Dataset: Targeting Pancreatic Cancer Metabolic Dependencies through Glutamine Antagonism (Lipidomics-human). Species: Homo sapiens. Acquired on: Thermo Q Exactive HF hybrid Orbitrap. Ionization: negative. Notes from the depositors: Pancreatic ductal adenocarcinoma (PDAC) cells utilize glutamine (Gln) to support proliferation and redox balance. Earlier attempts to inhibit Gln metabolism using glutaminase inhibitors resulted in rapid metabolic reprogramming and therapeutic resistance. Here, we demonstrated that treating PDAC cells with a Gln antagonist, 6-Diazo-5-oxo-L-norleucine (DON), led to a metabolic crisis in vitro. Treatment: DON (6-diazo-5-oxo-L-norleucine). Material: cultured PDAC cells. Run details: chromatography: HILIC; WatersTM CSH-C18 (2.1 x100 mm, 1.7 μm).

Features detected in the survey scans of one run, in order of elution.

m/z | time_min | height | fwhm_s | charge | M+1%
76.981 | 12.03 | 2.9e4 | 43 | - | -
94.963 | 12.05 | 1.1e5 | 13 | - | -
154.946 | 12.05 | 7.5e4 | 18 | - | -
277.999 | 12.05 | 6.7e4 | 11 | - | -
231.059 | 12.05 | 6.0e4 | 12 | - | -
214.105 | 12.05 | 5.0e4 | 13 | - | -
213.992 | 12.05 | 5.0e4 | 9 | - | -
77.770 | 12.05 | 4.9e4 | 12 | - | -
114.937 | 12.05 | 4.3e4 | 13 | - | -
285.986 | 12.05 | 3.1e4 | 16 | - | -
85.998 | 12.05 | 3.1e4 | 44 | - | -
76.957 | 12.05 | 2.4e4 | 20 | - | -
162.068 | 12.05 | 2.1e4 | 9 | - | -
404.103 | 12.07 | 7.9e4 | 13 | 1 | 13
94.996 | 12.07 | 7.8e4 | 4 | - | -
90.986 | 12.07 | 5.3e4 | 12 | - | -
77.748 | 12.07 | 4.6e4 | 6 | - | -
121.499 | 12.07 | 4.3e4 | 13 | - | -
307.113 | 12.07 | 3.8e4 | 12 | - | -
118.050 | 12.07 | 3.8e4 | 32 | - | -
72.008 | 12.07 | 3.5e4 | 18 | - | -
217.082 | 12.07 | 3.3e4 | 15 | - | -
170.996 | 12.07 | 3.2e4 | 22 | - | -
247.092 | 12.07 | 3.0e4 | 17 | - | -
93.044 | 12.07 | 2.5e4 | 26 | - | -
446.150 | 12.07 | 2.0e4 | 9 | - | -
169.097 | 12.07 | 1.9e4 | 8 | - | -
159.992 | 12.10 | 1.1e5 | 12 | - | -
121.521 | 12.10 | 6.2e4 | 15 | - | -
77.748 | 12.10 | 4.7e4 | 4 | - | -
121.028 | 12.10 | 4.6e4 | 30 | - | -
77.968 | 12.10 | 4.0e4 | 68 | - | -
77.771 | 12.10 | 3.5e4 | 7 | - | -
77.737 | 12.10 | 2.8e4 | 15 | - | -
104.015 | 12.12 | 6.4e4 | 7 | - | -
155.064 | 12.12 | 5.5e4 | 24 | - | -
144.014 | 12.12 | 5.4e4 | 12 | - | -
105.038 | 12.12 | 4.5e4 | 13 | - | -
121.455 | 12.12 | 2.8e4 | 19 | - | -
210.019 | 12.12 | 2.0e4 | 31 | - | -
126.903 | 12.12 | 1.9e4 | 36 | - | -
305.979 | 12.14 | 1.1e5 | 9 | - | -
94.962 | 12.14 | 8.9e4 | 14 | - | -
154.026 | 12.14 | 4.7e4 | 9 | - | -
260.023 | 12.14 | 2.4e4 | 10 | - | -
417.017 | 12.14 | 2.2e4 | 14 | - | -
233.985 | 12.14 | 2.1e4 | 20 | - | -
606.072 | 12.16 | 9.9e4 | 15 | 1 | 19
243.097 | 12.16 | 5.7e4 | 12 | - | -
77.749 | 12.16 | 3.9e4 | 15 | - | -
273.037 | 12.16 | 3.4e4 | 17 | - | -
170.996 | 12.16 | 3.3e4 | 29 | - | -
171.006 | 12.16 | 3.2e4 | 36 | - | -
217.046 | 12.16 | 3.2e4 | 12 | - | -
324.030 | 12.16 | 2.7e4 | 13 | - | -
456.032 | 12.16 | 2.3e4 | 7 | - | -
114.055 | 12.16 | 2.1e4 | 33 | - | -
121.477 | 12.18 | 5.9e4 | 6 | - | -
121.520 | 12.18 | 5.7e4 | 9 | - | -
77.771 | 12.18 | 5.2e4 | 9 | - | -
77.748 | 12.18 | 3.5e4 | 6 | - | -
306.039 | 12.18 | 3.1e4 | 14 | - | -
311.735 | 12.18 | 2.5e4 | 10 | - | -
171.005 | 12.18 | 2.3e4 | 26 | - | -
314.361 | 12.18 | 2.1e4 | 17 | - | -
174.082 | 12.18 | 2.0e4 | 5 | - | -
412.968 | 12.18 | 2.0e4 | 13 | - | -
627.093 | 12.21 | 1.2e5 | 13 | 1 | 15
125.899 | 12.21 | 6.5e4 | 9 | - | -
129.018 | 12.21 | 4.6e4 | 11 | - | -
620.126 | 12.21 | 4.3e4 | 12 | 1 | 32
77.782 | 12.21 | 3.2e4 | 15 | - | -
138.978 | 12.21 | 2.8e4 | 10 | - | -
121.543 | 12.21 | 2.8e4 | 12 | - | -
302.533 | 12.21 | 2.5e4 | 15 | - | -
137.953 | 12.21 | 2.1e4 | 10 | - | -
176.044 | 12.21 | 1.9e4 | 31 | - | -
111.007 | 12.21 | 1.9e4 | 9 | - | -
166.053 | 12.23 | 1.1e5 | 19 | - | -
468.997 | 12.23 | 1.0e5 | 12 | 1 | 16
335.013 | 12.23 | 7.1e4 | 24 | 1 | 17
165.018 | 12.23 | 5.9e4 | 30 | - | -
77.748 | 12.23 | 4.7e4 | 8 | - | -
121.500 | 12.23 | 3.4e4 | 6 | - | -
485.998 | 12.23 | 2.8e4 | 9 | - | -
259.021 | 12.23 | 2.0e4 | 15 | - | -
350.990 | 12.25 | 1.3e5 | 23 | 1 | 9
112.984 | 12.25 | 4.7e4 | 43 | - | -
374.956 | 12.25 | 2.2e4 | 18 | - | -
306.171 | 12.27 | 6.9e4 | 15 | - | -
94.996 | 12.27 | 6.8e4 | 9 | - | -
121.477 | 12.27 | 5.3e4 | 9 | - | -
192.017 | 12.27 | 2.7e4 | 17 | - | -
94.992 | 12.27 | 2.6e4 | 15 | - | -
114.055 | 12.27 | 2.1e4 | 5 | - | -
121.456 | 12.27 | 2.1e4 | 7 | - | -
613.137 | 12.29 | 7.2e4 | 12 | 1 | 27
156.942 | 12.29 | 6.7e4 | 21 | - | -
90.954 | 12.29 | 5.9e4 | 20 | - | -
233.077 | 12.29 | 5.6e4 | 20 | - | -
155.065 | 12.29 | 3.8e4 | 23 | - | -
77.737 | 12.29 | 2.5e4 | 18 | - | -
278.969 | 12.29 | 2.5e4 | 18 | - | -
138.978 | 12.29 | 2.0e4 | 10 | - | -
322.044 | 12.29 | 2.0e4 | 9 | - | -
258.037 | 12.31 | 1.3e5 | 11 | 1 | 8
334.124 | 12.31 | 6.8e4 | 15 | 1 | 15
121.478 | 12.31 | 4.3e4 | 8 | - | -
77.771 | 12.31 | 3.3e4 | 5 | - | -
121.501 | 12.31 | 2.1e4 | 7 | - | -
143.045 | 12.33 | 1.2e5 | 20 | - | -
121.522 | 12.33 | 3.9e4 | 9 | - | -
77.749 | 12.33 | 3.1e4 | 10 | - | -
426.020 | 12.33 | 1.9e4 | 24 | - | -
96.976 | 12.35 | 8.7e4 | 26 | - | -
125.899 | 12.35 | 7.0e4 | 25 | - | -
190.917 | 12.35 | 2.1e4 | 16 | - | -
121.476 | 12.37 | 3.8e4 | 9 | - | -
77.748 | 12.37 | 3.1e4 | 5 | - | -
121.498 | 12.37 | 2.7e4 | 10 | - | -
173.956 | 12.37 | 2.6e4 | 18 | - | -
208.934 | 12.37 | 2.0e4 | 19 | - | -
94.996 | 12.39 | 7.6e4 | 13 | - | -
114.936 | 12.39 | 6.8e4 | 18 | - | -
112.050 | 12.39 | 6.0e4 | 60 | - | -
121.520 | 12.39 | 3.2e4 | 6 | - | -
77.747 | 12.39 | 2.8e4 | 5 | - | -
145.013 | 12.39 | 2.6e4 | 6 | - | -
229.082 | 12.39 | 2.5e4 | 15 | - | -
76.981 | 12.39 | 2.5e4 | 31 | - | -
77.736 | 12.39 | 2.0e4 | 10 | - | -
232.924 | 12.41 | 5.2e4 | 58 | - | -
77.771 | 12.41 | 2.8e4 | 17 | - | -
313.929 | 12.43 | 2.9e4 | 49 | - | -
235.953 | 12.43 | 2.5e4 | 64 | - | -
157.123 | 12.43 | 1.9e4 | 48 | - | -
203.066 | 12.46 | 4.4e4 | 18 | - | -
150.936 | 12.46 | 2.3e4 | 35 | - | -
154.027 | 12.46 | 2.1e4 | 19 | - | -
121.522 | 12.48 | 3.1e4 | 8 | - | -
104.034 | 12.50 | 1.0e5 | 5 | - | -
71.013 | 12.50 | 2.0e4 | 17 | - | -
166.053 | 12.52 | 1.3e5 | 46 | - | -
134.046 | 12.52 | 3.2e4 | 39 | - | -
165.018 | 12.52 | 3.1e4 | 23 | - | -
182.058 | 12.52 | 2.8e4 | 14 | - | -
173.957 | 12.52 | 2.2e4 | 40 | - | -
94.996 | 12.57 | 4.1e4 | 7 | - | -
121.520 | 12.57 | 2.5e4 | 7 | - | -
112.984 | 12.59 | 2.7e4 | 29 | - | -
76.957 | 12.59 | 2.1e4 | 23 | - | -
114.936 | 12.61 | 7.9e4 | 19 | - | -
143.045 | 12.61 | 3.1e4 | 12 | - | -
164.939 | 12.63 | 5.5e4 | 24 | - | -
71.013 | 12.63 | 2.1e4 | 7 | - | -
74.024 | 12.68 | 2.4e4 | 16 | - | -
76.981 | 12.70 | 2.2e4 | 19 | - | -
121.520 | 12.77 | 2.4e4 | 10 | - | -
90.955 | 12.79 | 6.0e4 | 27 | - | -
94.962 | 12.79 | 5.3e4 | 10 | - | -
103.002 | 12.79 | 2.4e4 | 11 | - | -
150.937 | 12.82 | 2.2e4 | 56 | - | -
90.986 | 12.84 | 6.3e4 | 8 | - | -
118.933 | 12.84 | 2.3e4 | 41 | - | -
96.976 | 12.86 | 8.0e4 | 36 | - | -
229.011 | 12.86 | 3.6e4 | 33 | - | -
114.936 | 12.89 | 6.4e4 | 15 | - | -
125.899 | 12.91 | 5.9e4 | 13 | - | -
165.018 | 12.91 | 2.9e4 | 25 | - | -
121.522 | 12.91 | 2.2e4 | 6 | - | -
272.882 | 12.93 | 2.9e4 | 74 | - | -
121.523 | 12.93 | 2.2e4 | 7 | - | -
78.958 | 12.96 | 5.2e4 | 24 | - | -
94.991 | 12.96 | 3.8e4 | 7 | - | -
134.016 | 12.96 | 3.3e4 | 6 | - | -
164.939 | 12.98 | 8.0e4 | 22 | - | -
132.985 | 12.98 | 6.3e4 | 11 | - | -
121.521 | 12.98 | 2.3e4 | 13 | - | -
133.040 | 13.00 | 7.9e4 | 7 | - | -
71.013 | 13.00 | 7.0e4 | 18 | - | -
90.954 | 13.00 | 5.2e4 | 26 | - | -
188.954 | 13.00 | 2.5e4 | 36 | - | -
77.747 | 13.00 | 2.2e4 | 18 | - | -
163.072 | 13.03 | 3.5e4 | 10 | - | -
77.748 | 13.03 | 2.1e4 | 22 | - | -
236.987 | 13.07 | 5.4e4 | 21 | - | -
121.477 | 13.07 | 2.3e4 | 15 | - | -
96.968 | 13.10 | 4.5e4 | 7 | - | -
94.991 | 13.10 | 3.5e4 | 13 | - | -
222.929 | 13.10 | 2.8e4 | 40 | - | -
121.475 | 13.10 | 2.2e4 | 8 | - | -
132.986 | 13.12 | 9.8e4 | 14 | - | -
164.938 | 13.12 | 7.8e4 | 14 | - | -
90.955 | 13.12 | 6.4e4 | 28 | - | -
125.899 | 13.12 | 5.4e4 | 18 | - | -
165.018 | 13.12 | 4.3e4 | 30 | - | -
256.889 | 13.12 | 4.2e4 | 41 | - | -
150.938 | 13.12 | 2.1e4 | 21 | - | -
121.518 | 13.14 | 2.2e4 | 8 | - | -
137.952 | 13.21 | 2.6e4 | 39 | - | -
